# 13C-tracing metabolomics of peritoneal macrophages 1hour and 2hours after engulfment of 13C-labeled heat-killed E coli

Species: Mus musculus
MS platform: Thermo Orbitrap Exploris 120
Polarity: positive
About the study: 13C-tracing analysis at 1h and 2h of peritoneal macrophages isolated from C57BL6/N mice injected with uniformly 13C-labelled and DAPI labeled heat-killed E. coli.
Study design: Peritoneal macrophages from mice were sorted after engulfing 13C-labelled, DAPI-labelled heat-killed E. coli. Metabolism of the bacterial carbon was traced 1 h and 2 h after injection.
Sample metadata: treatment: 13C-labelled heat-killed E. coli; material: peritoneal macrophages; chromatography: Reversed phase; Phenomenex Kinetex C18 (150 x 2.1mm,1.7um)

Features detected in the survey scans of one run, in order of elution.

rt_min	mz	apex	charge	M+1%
2.79	799.545	7.5e4	-	-
2.79	383.216	7.4e4	-	-
2.79	134.350	5.3e4	-	-
2.79	305.683	5.0e4	-	-
2.79	328.194	4.8e4	-	-
2.79	487.361	4.8e4	-	-
2.79	438.379	1.2e5	-	-
2.79	114.017	7.5e4	-	-
2.79	118.528	5.4e4	-	-
2.79	99.014	4.5e4	-	-
2.79	124.112	4.4e4	-	-
2.80	770.511	1.0e5	1	47
2.80	164.043	4.6e4	-	-
2.80	354.932	4.4e4	-	-
2.80	101.035	4.2e5	-	-
2.80	113.017	2.6e5	-	-
2.80	394.353	1.4e5	-	-
2.80	209.013	1.0e5	-	-
2.80	399.308	9.5e4	-	-
2.80	209.103	5.4e4	-	-
2.81	517.409	8.0e4	-	-
2.81	223.988	6.8e5	-	-
2.81	186.981	5.1e5	-	-
2.81	110.522	1.8e5	-	-
2.81	132.035	1.1e5	-	-
2.81	130.522	4.5e4	-	-
2.81	145.954	4.4e4	-	-
2.82	256.263	8.4e5	1	19
2.82	350.327	1.1e5	-	-
2.82	537.368	1.0e5	-	-
2.82	767.542	9.3e4	-	-
2.82	195.993	4.0e4	-	-
2.82	539.391	5.9e5	-	-
2.82	167.129	4.9e5	-	-
2.82	155.129	3.8e5	-	-
2.82	152.118	2.4e5	-	-
2.82	154.134	1.8e5	-	-
2.82	107.061	1.6e5	-	-
2.82	355.282	1.3e5	-	-
2.82	333.300	8.9e4	-	-
2.82	249.182	6.2e4	-	-
2.82	100.059	6.1e4	-	-
2.82	605.383	5.4e4	-	-
2.82	208.119	5.1e4	-	-
2.82	207.160	5.0e4	-	-
2.83	172.956	4.8e4	-	-
2.83	221.994	4.7e4	-	-
2.83	119.528	4.2e4	-	-
2.83	119.082	8.0e4	-	-
2.83	499.371	7.4e4	-	-
2.83	182.140	6.3e4	-	-
2.83	130.134	6.1e4	-	-
2.83	127.123	4.8e4	-	-
2.83	86.060	4.5e4	-	-
2.84	97.076	8.9e5	-	-
2.84	112.087	8.8e5	-	-
2.84	111.092	8.3e5	-	-
2.84	101.071	8.0e5	-	-
2.84	140.082	4.8e5	-	-
2.84	122.071	4.5e5	-	-
2.84	113.107	3.7e5	-	-
2.84	138.103	3.7e5	-	-
2.84	99.092	3.7e5	-	-
2.84	140.118	2.8e5	-	-
2.84	114.103	2.0e5	-	-
2.84	109.076	1.8e5	-	-
2.84	129.066	1.7e5	-	-
2.84	125.107	1.7e5	-	-
2.84	101.108	1.6e5	-	-
2.84	131.082	1.6e5	-	-
2.84	103.087	1.5e5	-	-
2.84	142.098	1.5e5	-	-
2.84	115.087	1.2e5	-	-
2.84	70.065	1.2e5	-	-
2.84	537.422	1.1e5	-	-
2.84	210.171	8.1e4	-	-
2.84	178.991	5.5e4	-	-
2.84	156.149	5.3e4	-	-
2.84	195.102	4.6e4	-	-
2.84	197.103	4.5e4	-	-
2.84	858.601	1.3e5	1	59
2.84	184.002	6.5e4	-	-
2.84	119.014	4.7e4	-	-
2.84	734.563	4.0e4	-	-
2.84	383.367	6.8e5	1	27
2.84	534.435	1.5e5	1	39
2.84	140.996	1.2e5	-	-
2.84	238.907	4.4e4	-	-
2.84	795.574	4.2e4	-	-
2.84	788.521	4.1e4	-	-
2.85	798.542	1.1e5	-	-
2.85	327.196	8.9e4	-	-
2.85	477.359	6.0e4	-	-
2.85	120.026	5.7e4	-	-
2.85	133.530	5.4e4	-	-
2.85	555.366	4.9e4	-	-
2.85	100.014	4.0e4	-	-
2.86	100.112	1.3e5	-	-
2.86	282.279	1.3e5	-	-
2.86	455.345	4.1e4	-	-
